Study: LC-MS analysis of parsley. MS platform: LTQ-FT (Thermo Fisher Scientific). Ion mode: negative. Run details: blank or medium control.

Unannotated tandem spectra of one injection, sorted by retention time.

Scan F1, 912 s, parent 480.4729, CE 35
331.2514 0.241
335.7708 0.253
405.6635 0.192
424.9054 0.308
425.7654 0.180
434.0003 1.000
434.9140 0.228
436.9400 0.228
453.0097 0.388
461.8263 0.801
462.8538 0.750
465.0433 0.522

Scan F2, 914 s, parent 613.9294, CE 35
354.9689 0.687
567.8500 0.263
574.9974 0.111
583.3071 0.243
591.1291 0.410
604.3594 0.285
605.9089 1.000

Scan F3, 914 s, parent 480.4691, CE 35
427.4411 0.085
433.5335 0.413
434.2475 0.306
435.0612 0.227
448.4431 0.162
449.4448 0.144
457.2294 0.076
462.0881 1.000
462.9687 0.483

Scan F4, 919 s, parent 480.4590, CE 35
359.7871 0.200
391.9215 0.201
398.0597 0.300
406.1229 0.490
406.9419 0.177
409.1276 0.344
417.9910 0.182
418.8584 0.153
426.8310 0.586
434.0296 0.092
436.1299 0.249
457.2935 0.501
461.6830 0.403
462.8260 0.730
466.0970 0.237
472.0879 1.000

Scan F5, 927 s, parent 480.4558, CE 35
393.8177 0.248
434.0592 0.639
435.0011 0.503
437.1725 0.382
461.8703 1.000
463.0638 0.525
470.7012 0.357
472.0018 0.770
477.5503 0.296

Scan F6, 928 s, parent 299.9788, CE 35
208.0709 0.238
232.1234 0.117
240.2242 0.048
253.2290 0.212
254.1612 1.000
256.0703 0.146
282.1564 0.456
283.1072 0.227
284.2308 0.215
291.0845 0.166

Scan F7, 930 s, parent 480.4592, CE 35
411.8767 0.168
433.9050 0.078
436.2793 0.101
444.8437 0.170
448.1297 0.197
461.9221 0.196
462.9190 0.277
471.1700 1.000

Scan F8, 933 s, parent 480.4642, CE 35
418.8359 0.101
434.9308 0.575
444.9765 0.233
459.7486 0.136
462.0611 1.000
463.0088 0.335

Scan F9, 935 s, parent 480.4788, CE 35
406.7623 0.183
434.2045 0.349
435.8272 0.377
444.2523 0.301
448.7332 0.603
457.4793 0.591
462.0334 1.000
462.8722 0.524
471.7923 0.169

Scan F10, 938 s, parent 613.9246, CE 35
390.9604 0.648
523.7556 0.250
552.1818 0.706
567.6661 0.611
571.0295 0.792
577.4962 0.202
591.1417 1.000
604.7781 0.745
606.2725 0.266

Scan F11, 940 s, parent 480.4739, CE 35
389.8691 0.149
391.7673 0.214
434.1906 0.175
436.4430 0.212
458.0558 0.228
461.9180 1.000
462.8642 0.796
465.0294 0.521

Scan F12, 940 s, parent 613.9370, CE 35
354.9593 0.509
524.1025 0.231
567.6328 0.373
569.7393 1.000
578.1494 0.931
591.3123 0.371
605.2111 0.352

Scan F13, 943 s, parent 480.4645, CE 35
351.9421 0.166
374.7872 0.218
387.9476 0.095
405.9567 0.227
406.9569 0.289
433.8619 0.619
444.1212 0.094
458.0910 1.000
461.7560 0.551
462.6608 0.784
465.0395 0.298
470.7308 0.086
471.5241 0.252

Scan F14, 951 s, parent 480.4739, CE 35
363.9545 0.653
391.0729 0.474
436.1691 0.188
436.9406 0.179
440.3550 0.163
457.2928 0.241
461.7677 1.000
471.4015 0.394
472.7930 0.163

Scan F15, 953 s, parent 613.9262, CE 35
525.6033 0.442
529.8690 0.143
567.5811 0.312
583.3654 0.498
590.6569 0.218
591.2665 0.792
595.7452 0.675
604.2075 0.499
605.1940 1.000

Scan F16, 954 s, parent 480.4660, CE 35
388.0282 0.050
392.9422 0.126
434.6606 0.128
436.3359 0.151
457.2472 0.079
461.9891 0.276
462.8441 0.391
469.7402 0.237
471.1547 1.000

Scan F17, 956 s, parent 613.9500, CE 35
545.9908 0.350
549.8154 0.214
567.7542 1.000
568.9584 0.251
582.2927 0.793
591.1185 0.572
596.5119 0.333

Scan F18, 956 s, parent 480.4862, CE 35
390.2282 0.149
392.9217 0.231
436.1298 0.829
437.9326 0.129
447.9773 0.586
461.7925 0.651
462.9555 0.906
470.9881 1.000
476.7565 0.526

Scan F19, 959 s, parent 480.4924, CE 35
382.0550 0.412
389.2758 0.680
391.9766 0.178
392.9361 0.193
406.6535 0.210
408.7916 0.210
427.8661 0.545
434.0259 0.984
434.8555 0.402
436.8654 0.848
452.0190 0.227
461.8912 0.978
462.7804 0.528
470.6805 1.000
471.7289 0.432

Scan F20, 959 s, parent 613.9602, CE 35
502.0649 0.914
523.8904 0.516
567.3989 0.958
571.3868 1.000
582.2449 0.822
590.2817 0.593
591.0152 0.684
601.8587 0.467

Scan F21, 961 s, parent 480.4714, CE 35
334.7184 0.140
392.7292 0.072
405.8729 0.093
411.7555 0.093
416.4638 0.065
419.8808 0.065
434.0960 0.339
434.9659 0.168
436.7788 1.000
456.4481 0.135
457.7533 0.275
460.8222 0.149
462.3974 0.542
470.2842 0.121
471.8202 0.135

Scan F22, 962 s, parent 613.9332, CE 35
471.3832 0.436
546.9064 0.119
551.9495 0.257
562.0242 0.216
581.5649 0.389
590.4525 1.000
595.5458 0.647
596.8116 0.284

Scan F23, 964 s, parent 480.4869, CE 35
333.1642 0.554
335.2129 0.212
393.0589 0.273
401.2848 1.000
408.3233 0.354
461.9691 0.809
463.0455 0.531

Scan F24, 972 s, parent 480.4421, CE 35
266.1864 0.570
392.8837 0.190
406.1192 0.625
406.9964 0.507
434.0324 0.176
434.9875 0.478
436.0021 0.320
437.2693 0.456
451.8423 0.106
457.4943 0.672
462.1373 0.905
463.6874 0.400
471.0520 1.000
471.7192 0.345

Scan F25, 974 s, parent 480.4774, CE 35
388.7470 0.189
405.9514 0.264
423.9502 0.139
425.1635 0.179
433.9602 0.669
437.1190 0.383
450.2352 0.321
456.8258 0.258
461.9677 1.000
471.5465 0.851
472.3121 0.101

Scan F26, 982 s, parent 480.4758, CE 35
264.0881 0.062
388.1158 0.051
389.0909 0.062
396.1066 0.345
400.8235 0.136
407.1398 0.072
412.7707 0.099
413.4051 0.051
427.3757 0.247
432.7205 0.062
448.3969 0.110
456.8719 0.226
458.0054 0.147
462.0862 0.364
471.0373 1.000

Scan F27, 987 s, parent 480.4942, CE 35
144.0683 0.278
391.0543 0.260
393.1897 0.237
433.8957 0.472
436.9487 0.566
442.8822 1.000
449.7661 0.317
457.3829 0.423
462.9418 0.452
471.5022 0.360

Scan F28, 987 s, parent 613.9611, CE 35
528.7759 0.137
551.7874 0.165
567.7926 0.396
583.0516 0.409
586.2051 0.223
595.3800 1.000
604.7219 0.509

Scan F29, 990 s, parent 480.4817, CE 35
331.9218 0.302
334.9329 0.263
368.7046 0.613
392.1434 0.509
407.1234 0.447
427.7512 0.707
442.8488 0.386
456.5475 1.000
461.6885 0.935

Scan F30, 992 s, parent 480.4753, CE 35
282.1255 0.121
388.0656 0.191
392.8828 0.266
412.1391 0.082
433.9384 0.090
437.2825 0.355
447.9874 0.188
456.8942 0.120
458.7003 1.000
460.0218 0.136
461.9251 0.723
462.9221 0.457

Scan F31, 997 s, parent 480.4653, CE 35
280.9301 0.374
334.9855 0.477
393.0830 0.446
394.7418 0.170
405.7848 0.332
417.6519 0.241
421.8565 1.000
433.8218 0.647
435.6948 0.143
461.6570 0.824
462.9408 0.467
465.8563 0.454
470.6879 0.495

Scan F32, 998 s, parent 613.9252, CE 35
530.2962 0.883
530.9307 1.000
568.2818 0.723
569.5270 0.650
571.1126 0.487
575.6786 0.768

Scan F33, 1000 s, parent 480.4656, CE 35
168.9075 0.084
302.9038 0.137
328.0944 0.135
335.0477 0.054
391.0414 0.411
410.8907 0.193
411.7856 0.098
412.9447 0.206
427.2980 0.381
434.0674 0.287
435.0567 0.128
436.2860 0.384
448.5195 0.389
463.1925 0.236
468.4603 1.000
470.8126 0.120
472.2097 0.127

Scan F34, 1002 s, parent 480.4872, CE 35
383.9452 0.450
392.8169 0.203
413.0811 0.485
417.0271 0.203
418.7402 0.166
433.6632 0.253
434.7525 0.549
436.5160 0.118
451.9324 0.179
461.8668 1.000
463.0707 0.218

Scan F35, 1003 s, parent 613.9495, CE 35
408.2780 0.419
560.7841 0.433
563.1844 1.000
567.9195 0.436
595.3643 0.310
603.5792 0.130

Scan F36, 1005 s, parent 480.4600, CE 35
228.0352 0.092
329.7286 0.245
333.9089 0.250
334.8998 0.110
405.7254 0.110
412.9771 0.227
418.9380 0.136
426.9201 0.531
436.5312 0.419
445.9565 0.811
456.9703 0.400
458.4570 0.289
462.0876 0.666
465.8652 0.352
470.8779 1.000

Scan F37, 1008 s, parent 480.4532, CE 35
288.2015 0.130
363.0873 0.156
391.0092 0.088
406.9253 0.485
411.8482 0.088
417.9739 0.113
425.1425 0.192
434.0945 0.457
435.2687 0.308
436.0541 0.246
437.8153 0.448
448.3724 0.340
453.0161 0.262
456.7843 0.299
461.8668 0.412
462.7996 0.181
464.7575 0.088
471.7082 1.000

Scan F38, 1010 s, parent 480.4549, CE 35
390.8145 0.229
433.9008 0.210
434.8507 0.102
435.6530 0.124
443.7210 0.315
452.8937 0.296
461.7791 0.843
470.8055 1.000
471.4723 0.257

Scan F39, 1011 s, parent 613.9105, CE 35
546.6375 0.163
567.7292 0.113
569.0823 1.000
582.7703 0.473
591.1148 0.262
595.7968 0.287

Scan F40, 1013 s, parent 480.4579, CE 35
391.0122 0.199
393.1448 0.235
434.0425 0.187
434.9162 0.335
435.9041 0.664
436.7426 0.484
462.0512 1.000
466.1408 0.245
470.7948 0.323
471.4783 0.741

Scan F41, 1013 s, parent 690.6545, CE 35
644.6163 1.000
646.9097 0.724
657.0878 0.276

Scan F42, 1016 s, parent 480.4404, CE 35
281.2802 0.295
367.9061 0.195
391.9411 0.384
433.8299 0.513
444.2629 1.000
458.3545 0.160
461.9844 0.582
470.7245 0.764
471.8678 0.406

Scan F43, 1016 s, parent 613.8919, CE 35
540.0042 0.278
545.9963 0.424
556.9987 0.619
568.6776 0.833
596.2642 1.000

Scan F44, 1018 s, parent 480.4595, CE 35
281.0355 0.156
391.0372 0.303
391.9034 0.166
396.1795 0.165
409.0203 0.136
424.7108 0.156
436.0638 0.498
448.3093 0.514
449.7629 0.363
454.8491 0.317
456.8138 0.673
458.0143 0.489
461.3490 1.000
462.2333 0.208
462.8347 0.659
470.9981 0.364

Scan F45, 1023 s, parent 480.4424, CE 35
168.9466 0.245
389.4560 0.260
392.2422 0.232
405.9482 0.773
436.4245 0.601
457.3503 0.910
461.9297 1.000
462.7205 0.605
470.6965 0.399

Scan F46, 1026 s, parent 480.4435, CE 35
335.1700 0.204
392.8249 0.405
397.0498 0.161
422.8925 0.932
433.5328 0.470
434.9494 0.258
436.9162 0.379
444.2450 0.492
448.6819 0.303
457.9682 0.303
459.3436 0.218
461.6914 0.378
471.2859 1.000

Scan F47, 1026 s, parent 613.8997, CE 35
552.3851 0.187
567.7131 0.211
569.8006 0.129
589.9492 0.237
595.8812 0.247
604.2315 1.000

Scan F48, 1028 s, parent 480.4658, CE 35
384.9301 0.313
433.6778 0.361
434.2971 0.168
434.9120 0.237
436.9686 1.000
457.0659 0.743
461.7919 0.567
462.9385 0.179

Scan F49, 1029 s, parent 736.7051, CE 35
624.7270 0.312
632.7332 0.874
667.9395 0.442
681.6633 0.442
689.8998 0.225
701.6648 1.000
728.2701 0.332

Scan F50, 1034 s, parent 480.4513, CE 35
391.9549 0.418
433.9378 0.150
434.7495 0.120
436.4403 0.235
448.4116 1.000
461.8686 0.471
462.8926 0.177

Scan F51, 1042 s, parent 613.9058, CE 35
525.7383 0.226
539.9553 1.000
581.5261 0.385
